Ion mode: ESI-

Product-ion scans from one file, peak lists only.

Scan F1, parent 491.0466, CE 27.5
161.0235;218,205.0136;345,216.0057;215,217.0134;328,
233.0087;344,245.0085;252,277.0352;744,321.0250;1000,
347.0041;857,365.0147;219

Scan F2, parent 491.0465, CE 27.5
161.0233;262,189.0186;279,205.0136;446,217.0135;344,
233.0086;436,245.0090;330,277.0353;889,321.0251;1000,
347.0040;647,365.0146;381

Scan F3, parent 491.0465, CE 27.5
161.0236;210,189.0183;173,205.0136;329,217.0135;242,
233.0084;267,245.0087;174,277.0351;637,321.0250;1000,
347.0042;674,365.0143;227

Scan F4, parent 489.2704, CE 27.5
59.0124;215,63.9610;84,79.9560;233,96.9589;162,
171.1012;88,239.0591;81,241.0755;283,283.0861;1000,
284.0907;90,407.1748;105

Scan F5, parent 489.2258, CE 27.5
59.0126;134,71.0126;93,79.9561;50,96.9589;57,
101.0234;68,165.1276;125,197.0215;59,247.2062;65,
291.1965;1000,292.2004;115

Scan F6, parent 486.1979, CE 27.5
59.0125;299,71.0125;375,88.0391;118,89.0231;160,
101.0232;126,115.0026;229,119.0338;72,132.0291;73,
190.1229;120,486.1982;1000

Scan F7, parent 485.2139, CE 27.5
59.0125;436,70.0285;172,71.0125;307,89.0232;185,
101.0232;181,114.0186;422,131.0452;199,169.0134;184,
305.1505;326,485.2139;1000

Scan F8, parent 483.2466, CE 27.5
59.0125;503,71.0125;389,85.0282;164,89.0232;156,
101.0232;364,131.0341;163,291.1814;396,299.9912;169,
300.9989;156,423.2233;1000

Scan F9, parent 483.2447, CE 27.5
59.0125;469,71.0126;375,85.0282;172,89.0232;140,
101.0232;342,113.0234;137,131.0340;128,291.1813;367,
423.2236;1000,424.2262;119

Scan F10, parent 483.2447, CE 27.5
59.0125;467,71.0125;357,73.0281;108,85.0282;143,
89.0232;158,101.0232;318,113.0233;114,131.0340;126,
291.1814;336,423.2235;1000

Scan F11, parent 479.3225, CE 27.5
59.0125;212,71.0125;310,73.0282;125,83.0125;71,
85.0282;196,101.0232;308,113.0233;113,161.0446;86,
317.2697;98,479.3223;1000

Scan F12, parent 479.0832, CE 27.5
107.0127;113,109.0284;57,137.0234;196,151.0027;472,
178.9978;472,271.0249;60,316.0222;261,317.0299;815,
318.0338;74,479.0829;1000

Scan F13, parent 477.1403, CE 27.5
123.0077;114,124.0156;256,132.0207;215,134.0364;149,
139.0391;97,160.0157;891,175.0392;1000,193.0499;132,
337.0927;223,477.1404;550

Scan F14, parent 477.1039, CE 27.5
59.0125;588,71.0125;643,101.0232;631,137.0234;446,
165.0185;559,176.0107;354,202.9980;475,209.0085;794,
246.9881;1000,279.0146;945

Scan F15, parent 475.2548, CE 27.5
59.0125;1000,71.0125;153,89.0232;272,101.0232;86,
113.0232;68,119.0339;96,125.0232;43,169.0135;49,
179.0555;66

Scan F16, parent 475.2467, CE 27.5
59.0125;207,96.9588;137,107.0126;116,123.0079;150,
125.0235;563,166.9976;117,169.0132;739,277.2170;1000,
279.2319;195,300.9986;552

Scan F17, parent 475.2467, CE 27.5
59.0123;177,71.0124;186,107.0126;150,125.0236;257,
169.0132;325,277.2168;1000,278.2214;131,279.2323;341,
300.9984;343,319.2281;120

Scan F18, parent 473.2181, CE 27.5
59.0125;1000,217.0024;95

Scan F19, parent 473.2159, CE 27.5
59.0125;1000,61.9869;221,71.0125;431,79.9563;408,
80.9640;346,96.9588;449,169.0136;278,217.0023;255,
437.2394;611,473.2166;257

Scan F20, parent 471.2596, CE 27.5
59.0125;809,71.0126;891,89.0231;956,101.0232;194,
113.0232;191,119.0335;148,165.1279;172,179.0554;235,
291.1967;1000,299.9908;809

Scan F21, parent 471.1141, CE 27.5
71.0125;67,115.0026;59,134.0363;339,137.0234;55,
149.0599;137,178.0263;253,193.0499;1000,194.0533;63,
355.1032;155

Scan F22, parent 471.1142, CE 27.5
71.0125;169,115.0025;48,134.0363;431,149.0598;164,
178.0264;165,193.0499;1000,194.0538;55

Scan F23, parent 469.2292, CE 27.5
59.0125;498,71.0125;359,85.0282;187,89.0231;180,
101.0232;371,151.0026;250,277.1654;377,301.0350;476,
409.2075;1000,433.0768;249

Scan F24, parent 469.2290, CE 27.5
59.0125;489,71.0126;371,73.0281;123,85.0282;148,
89.0232;170,101.0232;355,113.0231;123,277.1654;297,
409.2076;1000,410.2120;97

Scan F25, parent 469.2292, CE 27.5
59.0125;423,71.0126;459,73.0282;210,85.0282;197,
101.0232;532,113.0232;194,162.0312;267,177.0549;267,
277.1652;625,409.2076;1000

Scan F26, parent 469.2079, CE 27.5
59.0125;819,71.0126;182,101.0231;131,137.0961;650,
187.1121;324,203.1435;484,229.1227;186,247.1337;1000,
271.1337;326,423.2228;154

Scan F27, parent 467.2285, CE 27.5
59.0125;307,61.9870;53,71.0125;229,73.0282;48,
85.0282;96,89.0232;132,101.0232;180,113.0233;92,
119.0338;54,467.2281;1000

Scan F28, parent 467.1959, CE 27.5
59.0125;109,125.0233;58,239.0597;85,241.0752;268,
261.0390;61,283.0862;1000,284.0896;77,309.1020;183,
343.0152;60,407.1751;75

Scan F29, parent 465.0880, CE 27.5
71.0125;207,115.0025;473,125.0233;204,133.0132;1000,
169.0132;347,191.0340;247,217.0131;203,245.0087;253,
331.0674;179,421.0783;240

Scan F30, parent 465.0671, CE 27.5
83.0125;212,107.0127;300,109.0284;314,125.0233;206,
141.0184;192,151.0027;780,153.0183;304,169.0134;420,
178.9978;1000,465.0668;270

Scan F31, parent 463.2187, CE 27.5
59.0119;50,209.1177;1000,210.1214;66,227.1284;181,
253.0927;128,271.0249;101,300.0268;46,301.0349;71,
316.0223;167,317.0289;46

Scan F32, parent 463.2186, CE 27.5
59.0125;41,83.0490;43,209.1177;1000,210.1212;66,
227.1284;190,253.0925;144

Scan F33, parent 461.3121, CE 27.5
59.0125;651,71.0126;970,73.0282;377,83.0126;215,
85.0282;520,101.0232;1000,113.0233;422,159.0290;169,
161.0448;432,461.3124;996

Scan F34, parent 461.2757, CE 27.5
59.0125;1000,71.0126;108,79.9560;54,85.0283;49,
101.0232;84,113.0232;43,161.0447;62,401.2546;70

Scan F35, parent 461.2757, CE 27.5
59.0125;1000,71.0126;108,79.9560;54,85.0283;49,
101.0232;84,113.0232;43,161.0447;62,401.2546;70

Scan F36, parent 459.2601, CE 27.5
59.0125;1000,71.0125;50,89.0232;74,101.0231;44,
119.0339;42

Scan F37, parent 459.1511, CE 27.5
59.0125;645,71.0125;326,89.0232;284,101.0232;263,
123.0079;179,125.0235;428,145.0861;703,169.0134;458,
307.1396;859,459.1502;1000

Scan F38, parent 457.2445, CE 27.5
59.0125;1000,71.0125;79,89.0232;129,101.0234;44,
113.0232;41,119.0339;53

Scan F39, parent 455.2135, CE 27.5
59.0125;598,71.0125;393,73.0281;118,85.0282;161,
89.0232;206,101.0232;372,113.0232;125,131.0339;140,
263.1500;380,395.1918;1000

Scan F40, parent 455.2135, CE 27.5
59.0125;598,71.0125;393,73.0281;118,85.0282;161,
89.0232;206,101.0232;372,113.0232;125,131.0339;140,
263.1500;380,395.1918;1000

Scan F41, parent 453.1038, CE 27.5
107.0127;74,123.0077;195,124.0156;208,125.0235;328,
139.0390;79,151.0028;83,168.0055;57,169.0133;356,
313.0567;67,453.1035;1000

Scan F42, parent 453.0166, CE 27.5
59.0126;79,89.0232;59,125.0232;102,160.0156;57,
165.0008;75,169.0132;125,192.9957;1000,300.9986;63,
373.0595;427,453.0134;113

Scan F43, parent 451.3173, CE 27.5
59.0125;1000,83.0489;130,391.2965;384,392.2992;52

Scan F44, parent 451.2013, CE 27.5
59.0125;49,78.9579;41,80.9639;55,95.0490;62,
112.9361;125,121.1009;51,254.2201;44,269.0710;132,
391.1803;1000,392.1837;104

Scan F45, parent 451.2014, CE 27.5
59.0125;54,80.9639;49,95.0490;43,112.9362;101,
121.1013;65,254.2195;42,269.0693;93,354.0999;48,
391.1802;1000,392.1814;92

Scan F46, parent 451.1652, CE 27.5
220.1462;128,221.1538;88,236.1049;44,334.0732;1000,
335.0776;107,337.1332;80,351.1111;67,391.1435;138

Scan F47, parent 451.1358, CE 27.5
71.0126;211,88.0391;650,115.0025;173,130.0651;149,
132.0292;468,169.0135;122,173.0710;783,335.1248;253,
336.1068;144,451.1355;1000

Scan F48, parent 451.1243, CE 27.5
59.0125;66,107.0126;55,123.0077;199,125.0234;221,
139.0026;54,140.0106;46,151.0028;106,168.0056;46,
169.0134;243,451.1246;1000

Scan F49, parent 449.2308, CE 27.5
78.9577;561,96.9684;62,152.9949;1000,171.0051;42,
449.2301;116

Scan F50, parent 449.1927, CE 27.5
97.0157;79,124.0757;495,135.0441;145,151.0027;239,
243.1497;94,287.0560;130,287.1399;1000,288.1432;93,
317.0298;105,329.1502;106

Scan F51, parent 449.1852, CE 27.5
59.0125;225,93.0334;53,165.1276;158,247.2066;79,
291.1967;159,320.0930;112,352.0829;131,389.1644;416,
390.1673;53,449.1854;1000

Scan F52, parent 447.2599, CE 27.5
59.0125;314,71.0125;174,85.0282;46,89.0232;133,
101.0232;105,113.0233;59,119.0340;43,239.2016;33,
285.2071;387,447.2597;1000

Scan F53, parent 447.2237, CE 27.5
59.0125;1000,71.0125;145,85.0282;57,89.0232;118,
101.0233;106,113.0232;64,119.0340;52,169.0137;50,
327.0506;131,387.2025;324

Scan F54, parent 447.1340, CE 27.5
78.9577;451,96.9684;30,149.0000;208,158.9243;19,
179.0108;30,431.1019;32,447.1340;1000

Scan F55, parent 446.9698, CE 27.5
59.0125;138,98.9898;143,126.9849;126,180.9594;50,
182.9749;1000,183.0289;187,227.0344;74,255.0297;92,
284.0325;72,367.0125;108

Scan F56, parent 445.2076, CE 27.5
57.0332;180,59.0125;1000,71.0125;60,89.0232;45,
223.1334;873,224.1366;63

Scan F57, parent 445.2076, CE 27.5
59.0125;1000,71.0125;180,89.0231;282,101.0232;91,
113.0232;82,119.0338;101,173.0261;42,179.0553;130

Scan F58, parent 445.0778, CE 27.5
59.0125;136,147.0077;133,175.0027;75,202.0263;52,
202.9978;351,209.0088;56,230.0216;46,246.9880;1000,
247.9918;66,401.0869;126

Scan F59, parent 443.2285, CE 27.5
59.0125;147,71.0125;288,72.9918;96,85.0282;131,
115.0025;100,137.0963;53,171.1018;430,327.2175;1000,
328.2212;94,443.2294;58

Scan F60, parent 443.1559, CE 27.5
59.0125;684,69.0332;127,71.0125;53,71.0489;261,
121.0284;110,134.0364;41,177.0911;67,221.0813;1000,
222.0843;72
